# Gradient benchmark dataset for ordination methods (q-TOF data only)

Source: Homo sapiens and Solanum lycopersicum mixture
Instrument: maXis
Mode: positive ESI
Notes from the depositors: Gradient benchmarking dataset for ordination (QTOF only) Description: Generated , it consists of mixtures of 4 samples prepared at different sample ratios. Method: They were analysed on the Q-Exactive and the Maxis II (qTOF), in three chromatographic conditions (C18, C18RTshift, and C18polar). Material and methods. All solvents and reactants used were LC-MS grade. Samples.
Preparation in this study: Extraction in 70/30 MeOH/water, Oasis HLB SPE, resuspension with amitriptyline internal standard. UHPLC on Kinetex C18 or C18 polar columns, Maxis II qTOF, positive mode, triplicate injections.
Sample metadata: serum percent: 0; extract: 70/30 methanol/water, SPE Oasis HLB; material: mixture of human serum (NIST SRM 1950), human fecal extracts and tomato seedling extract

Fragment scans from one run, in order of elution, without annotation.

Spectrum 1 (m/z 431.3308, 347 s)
INTENSE [> 25 %]	106.050, 145.061, 251.239, 280.262, 331.222, 339.224, 355.221
MODERATE [5–25 %]	233.224, 240.101, 295.155

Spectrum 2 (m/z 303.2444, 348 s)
INTENSE [> 25 %]	91.053, 121.101, 133.100, 161.131, 212.238
MODERATE [5–25 %]	105.069, 119.085, 173.131, 184.071, 189.166

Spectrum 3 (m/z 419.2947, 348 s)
INTENSE [> 25 %]	165.090, 335.193, 353.201, 384.322, 417.263
MODERATE [5–25 %]	135.113, 317.181, 317.245, 329.267, 359.261

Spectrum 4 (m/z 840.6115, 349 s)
INTENSE [> 25 %]	146.982, 339.288, 485.265, 486.267, 544.335, 545.345
MODERATE [5–25 %]	361.273, 419.270, 487.275, 546.339

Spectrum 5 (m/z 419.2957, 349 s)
INTENSE [> 25 %]	317.181, 335.186, 353.198, 384.326, 401.354, 417.257
MODERATE [5–25 %]	165.091, 178.049, 317.244, 402.353

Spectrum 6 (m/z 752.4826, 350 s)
INTENSE [> 25 %]	165.090, 179.049, 308.091
MODERATE [5–25 %]	162.021, 233.058, 309.094, 310.087, 427.360
FAINT [≤ 5 %]	180.052, 245.058

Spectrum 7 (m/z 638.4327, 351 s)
INTENSE [> 25 %]	134.059, 152.069
MODERATE [5–25 %]	109.100, 191.140, 205.161, 223.169, 271.174, 343.220, 345.240, 451.321

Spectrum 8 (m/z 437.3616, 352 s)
INTENSE [> 25 %]	147.118, 159.115, 161.133, 175.149, 189.163, 201.163, 203.179, 215.179, 391.333, 392.342

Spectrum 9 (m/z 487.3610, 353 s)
INTENSE [> 25 %]	177.164, 187.148, 247.168
MODERATE [5–25 %]	149.131, 161.134, 173.133, 189.162, 196.060, 233.155, 337.271

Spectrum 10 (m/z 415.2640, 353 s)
INTENSE [> 25 %]	313.212
MODERATE [5–25 %]	95.085, 135.115, 151.004, 159.113, 314.219, 315.219, 320.257, 337.212, 338.218

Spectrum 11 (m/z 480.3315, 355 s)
INTENSE [> 25 %]	339.289
MODERATE [5–25 %]	165.091, 308.295, 340.292
FAINT [≤ 5 %]	109.100, 135.116, 205.123, 265.254, 309.299, 341.297

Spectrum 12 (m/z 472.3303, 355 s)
INTENSE [> 25 %]	178.049, 196.060
MODERATE [5–25 %]	134.059, 160.038, 165.092, 197.063
FAINT [≤ 5 %]	132.042, 153.041, 179.052, 372.253

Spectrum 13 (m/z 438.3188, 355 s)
INTENSE [> 25 %]	266.285
MODERATE [5–25 %]	155.008, 267.288, 284.295
FAINT [≤ 5 %]	364.261, 420.289

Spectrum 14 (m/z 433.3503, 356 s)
INTENSE [> 25 %]	189.162, 283.241, 289.215, 301.250
MODERATE [5–25 %]	123.080, 147.116, 175.147, 187.148, 271.205, 290.219

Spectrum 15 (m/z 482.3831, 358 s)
INTENSE [> 25 %]	104.106, 184.073
MODERATE [5–25 %]	105.110, 124.999, 165.090, 185.078
FAINT [≤ 5 %]	86.096

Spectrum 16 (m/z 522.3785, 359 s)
INTENSE [> 25 %]	184.073
MODERATE [5–25 %]	104.106, 185.076
FAINT [≤ 5 %]	124.999, 339.289, 504.344

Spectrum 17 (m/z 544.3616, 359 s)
INTENSE [> 25 %]	104.106, 485.264, 486.268
MODERATE [5–25 %]	146.982, 339.290
FAINT [≤ 5 %]	340.293, 487.275

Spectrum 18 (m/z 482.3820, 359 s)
INTENSE [> 25 %]	104.106, 184.073
MODERATE [5–25 %]	124.999, 165.092, 185.076
FAINT [≤ 5 %]	86.096, 144.082

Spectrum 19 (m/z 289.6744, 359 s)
INTENSE [> 25 %]	124.999, 184.072, 214.941, 237.988, 256.003, 274.018
MODERATE [5–25 %]	196.928, 231.929, 252.956, 258.003

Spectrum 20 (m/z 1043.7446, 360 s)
INTENSE [> 25 %]	522.354
MODERATE [5–25 %]	104.106, 184.073, 504.345, 523.358
FAINT [≤ 5 %]	524.361

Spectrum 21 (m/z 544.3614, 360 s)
INTENSE [> 25 %]	104.106, 485.263, 486.267
MODERATE [5–25 %]	146.981, 339.289
FAINT [≤ 5 %]	340.293, 487.269

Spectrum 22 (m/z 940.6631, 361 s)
INTENSE [> 25 %]	485.263, 544.334, 545.337
MODERATE [5–25 %]	104.106, 486.266, 546.339

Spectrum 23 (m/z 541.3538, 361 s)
INTENSE [> 25 %]	104.107, 485.266
MODERATE [5–25 %]	144.082, 146.983, 184.075, 339.291, 475.216, 504.345
FAINT [≤ 5 %]	379.311, 486.271

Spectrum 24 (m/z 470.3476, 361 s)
INTENSE [> 25 %]	85.028, 98.985, 105.069, 117.070, 129.071, 131.085, 144.101, 147.115, 155.011, 183.065

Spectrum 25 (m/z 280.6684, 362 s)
INTENSE [> 25 %]	104.106, 149.011, 172.953, 184.073, 190.964, 198.966, 216.979, 228.977
MODERATE [5–25 %]	112.990, 192.960

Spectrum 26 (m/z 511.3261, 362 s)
INTENSE [> 25 %]	339.290
MODERATE [5–25 %]	98.984, 155.009, 173.022, 340.292
FAINT [≤ 5 %]	95.085, 135.115, 184.075, 265.253, 341.295

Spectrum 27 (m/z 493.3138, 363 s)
INTENSE [> 25 %]	98.983, 155.009, 184.073, 339.287
MODERATE [5–25 %]	121.098, 125.001, 165.089, 247.236, 265.253, 340.289

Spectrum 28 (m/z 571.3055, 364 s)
INTENSE [> 25 %]	112.075, 135.043, 192.101, 201.056, 310.144, 336.158, 338.139, 373.109, 401.105, 486.191

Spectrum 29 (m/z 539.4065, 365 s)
INTENSE [> 25 %]	144.080
MODERATE [5–25 %]	145.084, 236.236, 248.239, 379.310, 408.311
FAINT [≤ 5 %]	380.313, 390.300

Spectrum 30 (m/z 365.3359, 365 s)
INTENSE [> 25 %]	155.085, 169.099, 170.110, 171.119, 184.123, 196.124, 211.149, 212.151, 237.163, 283.242

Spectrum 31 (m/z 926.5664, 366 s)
INTENSE [> 25 %]	371.140, 456.228, 484.223, 597.303, 668.340
MODERATE [5–25 %]	171.114, 343.143, 485.224, 598.312, 739.377

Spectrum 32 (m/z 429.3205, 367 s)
INTENSE [> 25 %]	229.158, 267.175, 285.184, 315.232, 393.279, 411.288
MODERATE [5–25 %]	173.095, 181.121, 185.132, 412.292

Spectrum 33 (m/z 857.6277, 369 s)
INTENSE [> 25 %]	315.231, 429.299, 430.302
MODERATE [5–25 %]	297.221, 316.234, 411.289, 412.292
FAINT [≤ 5 %]	229.157, 393.282

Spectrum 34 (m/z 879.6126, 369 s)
INTENSE [> 25 %]	451.284, 452.284, 469.291
MODERATE [5–25 %]	419.275, 429.296, 437.203, 453.299, 470.296, 501.364, 502.356

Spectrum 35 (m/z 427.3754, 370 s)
INTENSE [> 25 %]	111.079, 145.099, 161.132, 173.095, 181.122, 185.133, 267.174, 315.230, 393.277, 411.291

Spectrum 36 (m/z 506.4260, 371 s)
INTENSE [> 25 %]	104.106, 132.102
FAINT [≤ 5 %]	105.110, 184.075

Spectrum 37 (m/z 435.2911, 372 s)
INTENSE [> 25 %]	137.058, 182.056, 195.063, 253.199, 271.207, 375.253, 397.312
MODERATE [5–25 %]	149.133, 177.091, 255.210

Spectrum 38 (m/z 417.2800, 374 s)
INTENSE [> 25 %]	137.059, 151.074, 165.090, 177.093, 313.216, 315.234, 339.231, 357.238, 359.258, 415.243

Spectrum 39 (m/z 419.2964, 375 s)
INTENSE [> 25 %]	357.244, 417.261
MODERATE [5–25 %]	137.059, 191.103, 317.243, 337.209, 339.231, 341.245, 359.257, 401.279

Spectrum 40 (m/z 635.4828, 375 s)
INTENSE [> 25 %]	337.205, 355.214
MODERATE [5–25 %]	261.102, 338.207, 339.191, 356.220
FAINT [≤ 5 %]	319.191, 321.233, 373.224, 374.216

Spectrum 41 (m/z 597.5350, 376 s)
INTENSE [> 25 %]	245.225, 263.236, 341.303
MODERATE [5–25 %]	97.100, 147.117, 149.130, 155.009, 175.148, 179.141, 246.228

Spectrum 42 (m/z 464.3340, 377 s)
INTENSE [> 25 %]	292.301, 310.310
MODERATE [5–25 %]	95.087, 155.008, 189.125, 293.306, 311.314, 390.275
FAINT [≤ 5 %]	294.304, 446.286

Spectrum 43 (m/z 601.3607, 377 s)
INTENSE [> 25 %]	341.305
MODERATE [5–25 %]	155.011, 342.307
FAINT [≤ 5 %]	98.983, 173.019, 261.034, 267.265

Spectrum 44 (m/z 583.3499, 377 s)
INTENSE [> 25 %]	98.984, 155.010, 341.307
MODERATE [5–25 %]	109.100, 156.014, 180.100, 267.269, 558.016, 565.318, 566.322

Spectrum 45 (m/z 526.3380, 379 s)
INTENSE [> 25 %]	341.304
MODERATE [5–25 %]	98.986, 104.108, 124.996, 184.072, 185.077, 267.267, 342.306, 354.292, 523.356

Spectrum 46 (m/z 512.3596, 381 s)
INTENSE [> 25 %]	135.116, 136.039, 149.132, 154.051, 177.127, 184.073, 236.092, 323.274, 341.285, 494.327

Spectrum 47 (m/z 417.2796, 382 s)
INTENSE [> 25 %]	137.059, 315.230, 339.230, 357.241, 370.309
MODERATE [5–25 %]	177.090, 316.229, 371.307, 400.320, 415.248

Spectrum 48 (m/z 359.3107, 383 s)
INTENSE [> 25 %]	95.085, 107.085, 109.100, 121.101, 133.100, 135.115, 147.115, 149.132, 163.147, 189.163

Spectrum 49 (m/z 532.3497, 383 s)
INTENSE [> 25 %]	354.244, 372.253
MODERATE [5–25 %]	166.049, 242.119, 260.129, 326.249, 373.257
FAINT [≤ 5 %]	135.117, 355.246, 374.259

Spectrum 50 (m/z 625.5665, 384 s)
INTENSE [> 25 %]	622.029, 623.033
MODERATE [5–25 %]	393.972, 477.990, 540.007, 541.010, 558.015, 624.034
FAINT [≤ 5 %]	475.993, 559.019

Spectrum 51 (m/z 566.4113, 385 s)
INTENSE [> 25 %]	165.091
MODERATE [5–25 %]	166.095, 205.123, 427.359
FAINT [≤ 5 %]	151.076, 177.090, 191.108, 428.363

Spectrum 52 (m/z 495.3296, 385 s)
INTENSE [> 25 %]	98.983, 155.010
MODERATE [5–25 %]	156.016, 173.023, 184.073, 229.046, 454.375
FAINT [≤ 5 %]	109.102, 121.100, 165.093

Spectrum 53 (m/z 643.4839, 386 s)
INTENSE [> 25 %]	317.209
MODERATE [5–25 %]	318.214, 349.235

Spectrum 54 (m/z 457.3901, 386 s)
INTENSE [> 25 %]	107.084, 109.098, 121.100, 135.114, 149.095, 165.090, 177.164, 203.180, 235.169, 439.358

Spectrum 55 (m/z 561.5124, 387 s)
INTENSE [> 25 %]	109.097, 123.117, 135.116, 165.088, 175.151, 307.263, 321.282, 419.388, 449.360, 463.369

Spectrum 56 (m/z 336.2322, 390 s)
INTENSE [> 25 %]	136.040
MODERATE [5–25 %]	108.044, 109.099, 110.059, 120.091, 137.043, 154.051, 164.030, 165.128, 318.209

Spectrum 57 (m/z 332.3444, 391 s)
INTENSE [> 25 %]	119.086
MODERATE [5–25 %]	92.058, 115.055, 117.066, 120.089, 212.237, 287.154
FAINT [≤ 5 %]	91.055, 117.013, 147.114

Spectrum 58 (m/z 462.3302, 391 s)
INTENSE [> 25 %]	198.127, 210.128, 211.133, 266.192, 270.126, 279.200, 334.253, 338.187, 339.193, 406.249

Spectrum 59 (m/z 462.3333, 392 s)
INTENSE [> 25 %]	198.128, 210.129, 211.134, 266.191, 270.125, 278.191, 334.252, 338.187, 406.251
MODERATE [5–25 %]	279.198

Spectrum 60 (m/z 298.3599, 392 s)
INTENSE [> 25 %]	158.191, 186.223
MODERATE [5–25 %]	95.084, 131.091, 147.117, 159.191, 164.153, 184.205, 186.191, 187.224

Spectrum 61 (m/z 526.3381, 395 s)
INTENSE [> 25 %]	341.305
MODERATE [5–25 %]	98.983, 155.010, 173.021, 342.308, 354.301
FAINT [≤ 5 %]	88.038, 267.266, 343.311

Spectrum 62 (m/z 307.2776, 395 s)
INTENSE [> 25 %]	95.085, 107.085, 109.100, 121.099, 123.116, 135.116, 149.096, 161.133, 175.149
MODERATE [5–25 %]	149.133

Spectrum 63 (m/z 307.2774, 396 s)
INTENSE [> 25 %]	149.096
MODERATE [5–25 %]	95.085, 105.070, 107.084, 109.100, 121.100, 123.115, 150.099
FAINT [≤ 5 %]	93.069, 133.101

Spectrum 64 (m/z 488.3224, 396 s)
INTENSE [> 25 %]	153.040, 166.050, 352.228, 370.238, 388.248
MODERATE [5–25 %]	136.037, 148.042, 164.036, 371.244, 389.251

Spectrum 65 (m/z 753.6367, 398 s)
INTENSE [> 25 %]	359.295, 360.298
MODERATE [5–25 %]	149.133, 163.149, 177.163, 195.137, 249.185, 263.201, 323.274, 341.284

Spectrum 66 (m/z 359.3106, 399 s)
INTENSE [> 25 %]	95.085, 107.085, 109.100, 121.101, 133.101, 135.116, 147.116, 149.132, 163.148, 189.164

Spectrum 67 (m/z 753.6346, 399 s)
INTENSE [> 25 %]	359.295, 360.298
MODERATE [5–25 %]	149.133, 163.148, 195.138, 209.154, 249.186, 263.202, 323.274, 341.285

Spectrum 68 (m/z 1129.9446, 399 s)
INTENSE [> 25 %]	359.295
MODERATE [5–25 %]	341.284, 360.298
FAINT [≤ 5 %]	195.138, 249.186, 323.274, 342.287

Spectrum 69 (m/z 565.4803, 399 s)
INTENSE [> 25 %]	149.132, 195.138, 359.295, 360.298
MODERATE [5–25 %]	135.116, 163.147, 249.186, 263.202, 323.275, 341.285

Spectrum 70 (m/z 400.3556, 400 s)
INTENSE [> 25 %]	95.085, 107.085, 109.101, 121.101, 135.116, 149.132, 163.149, 189.164, 323.275, 359.294

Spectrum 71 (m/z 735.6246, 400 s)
INTENSE [> 25 %]	149.132, 323.273, 359.295, 360.298
MODERATE [5–25 %]	137.130, 163.149, 195.139, 209.153, 249.182, 341.284

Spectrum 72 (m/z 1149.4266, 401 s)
INTENSE [> 25 %]	359.295, 399.288
MODERATE [5–25 %]	341.288, 357.279, 360.301, 400.288, 755.527, 756.532, 773.536
FAINT [≤ 5 %]	195.138

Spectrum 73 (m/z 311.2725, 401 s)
INTENSE [> 25 %]	95.086, 109.100, 121.101
MODERATE [5–25 %]	79.052, 80.058, 81.067, 93.069, 97.067, 107.085, 135.116

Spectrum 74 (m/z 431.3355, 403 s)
INTENSE [> 25 %]	133.100, 173.132, 187.148, 281.227, 299.237, 384.327, 395.295, 401.352, 413.304, 429.319

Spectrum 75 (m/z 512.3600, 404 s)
INTENSE [> 25 %]	135.117, 149.132, 177.127, 236.092, 323.275, 341.284, 494.327, 495.330
MODERATE [5–25 %]	121.101, 154.049

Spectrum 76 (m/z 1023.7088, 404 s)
INTENSE [> 25 %]	494.327, 495.330, 512.338
MODERATE [5–25 %]	323.274, 341.284, 513.341
FAINT [≤ 5 %]	342.288, 496.333

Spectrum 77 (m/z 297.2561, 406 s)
INTENSE [> 25 %]	105.070, 119.085, 147.117
MODERATE [5–25 %]	93.070, 107.085, 109.101, 121.101, 131.085, 135.116, 145.102

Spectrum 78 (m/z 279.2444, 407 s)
INTENSE [> 25 %]	81.069, 91.054, 93.067, 95.085, 105.069, 107.085, 109.101, 119.084, 121.100, 147.117

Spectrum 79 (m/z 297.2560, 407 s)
INTENSE [> 25 %]	91.054, 95.085, 105.070, 119.084, 147.116
MODERATE [5–25 %]	93.069, 107.085, 121.100, 131.086, 145.101

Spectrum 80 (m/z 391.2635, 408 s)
INTENSE [> 25 %]	116.983, 177.090, 189.009, 223.067, 225.041, 255.068, 267.068, 331.226, 351.166, 353.204

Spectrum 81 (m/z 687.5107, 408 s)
INTENSE [> 25 %]	319.225, 391.246
MODERATE [5–25 %]	320.229, 392.250
FAINT [≤ 5 %]	331.227, 353.163, 393.252

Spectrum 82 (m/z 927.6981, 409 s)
INTENSE [> 25 %]	353.202, 631.424, 632.428
MODERATE [5–25 %]	257.083, 271.125, 297.076, 335.189, 354.203, 371.212, 533.324

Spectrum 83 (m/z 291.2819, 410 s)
INTENSE [> 25 %]	95.086, 107.085, 109.102, 119.084, 121.101, 123.116, 135.116, 149.133, 161.134, 163.148

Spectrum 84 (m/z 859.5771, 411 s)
INTENSE [> 25 %]	357.242, 391.247, 463.304, 489.244, 493.314
MODERATE [5–25 %]	133.089, 487.334, 491.280

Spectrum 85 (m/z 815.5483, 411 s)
INTENSE [> 25 %]	184.070, 219.022, 319.221, 326.304, 391.245, 419.275, 517.333, 523.347, 552.536, 553.536

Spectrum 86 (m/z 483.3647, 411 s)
INTENSE [> 25 %]	173.133, 187.148, 341.307, 342.309
MODERATE [5–25 %]	155.009, 191.182, 215.179, 233.153, 247.171, 310.310

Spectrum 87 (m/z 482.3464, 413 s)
INTENSE [> 25 %]	341.306
MODERATE [5–25 %]	155.013, 187.148, 250.071, 310.312, 342.309
FAINT [≤ 5 %]	98.983, 311.312, 343.315

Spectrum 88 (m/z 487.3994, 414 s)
INTENSE [> 25 %]	250.072
MODERATE [5–25 %]	146.022, 164.033, 232.061, 251.077
FAINT [≤ 5 %]	166.048, 352.227, 370.242, 388.247, 449.258

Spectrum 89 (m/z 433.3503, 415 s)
INTENSE [> 25 %]	255.212, 273.222
MODERATE [5–25 %]	147.116, 159.118, 161.133, 173.132, 256.215, 274.225, 415.324
FAINT [≤ 5 %]	357.281

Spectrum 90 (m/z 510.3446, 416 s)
INTENSE [> 25 %]	136.039, 147.116, 149.131, 161.132, 177.126, 201.163, 236.092, 339.267, 492.312, 493.313

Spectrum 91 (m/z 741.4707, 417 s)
INTENSE [> 25 %]	449.257, 683.438, 684.439

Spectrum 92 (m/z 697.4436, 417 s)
INTENSE [> 25 %]	361.272
MODERATE [5–25 %]	357.239, 359.260, 362.273, 639.409
FAINT [≤ 5 %]	357.278

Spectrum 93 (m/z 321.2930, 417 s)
INTENSE [> 25 %]	95.085, 105.070, 119.085, 121.101, 131.084, 133.102, 135.116, 145.100, 147.116, 189.166

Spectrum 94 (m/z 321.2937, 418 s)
INTENSE [> 25 %]	91.054, 93.070, 95.085, 105.070, 121.100, 131.086, 133.101, 135.116, 145.101, 147.118

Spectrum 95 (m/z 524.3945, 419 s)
INTENSE [> 25 %]	184.073
MODERATE [5–25 %]	104.106, 185.077
FAINT [≤ 5 %]	124.999, 341.307, 506.361

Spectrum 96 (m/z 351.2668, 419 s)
INTENSE [> 25 %]	93.073, 95.084, 98.974, 121.099, 123.114, 153.007, 178.982, 290.195, 291.233, 307.199

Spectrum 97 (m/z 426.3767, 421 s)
INTENSE [> 25 %]	85.025, 144.101, 324.327
MODERATE [5–25 %]	109.099, 121.101, 135.119, 145.103, 161.129, 265.257, 367.286

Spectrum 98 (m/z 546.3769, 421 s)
INTENSE [> 25 %]	104.106, 341.305, 487.280
MODERATE [5–25 %]	146.982, 342.311, 488.284, 489.287
FAINT [≤ 5 %]	250.078, 356.295, 443.256

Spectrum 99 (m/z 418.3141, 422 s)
INTENSE [> 25 %]	136.039, 152.034
MODERATE [5–25 %]	137.041, 154.051, 180.030, 204.068, 218.082, 264.122, 317.244, 359.256

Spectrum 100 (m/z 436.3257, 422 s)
INTENSE [> 25 %]	136.039, 152.035, 154.050, 400.286, 418.296
MODERATE [5–25 %]	180.030, 218.081, 236.093, 250.108, 419.300
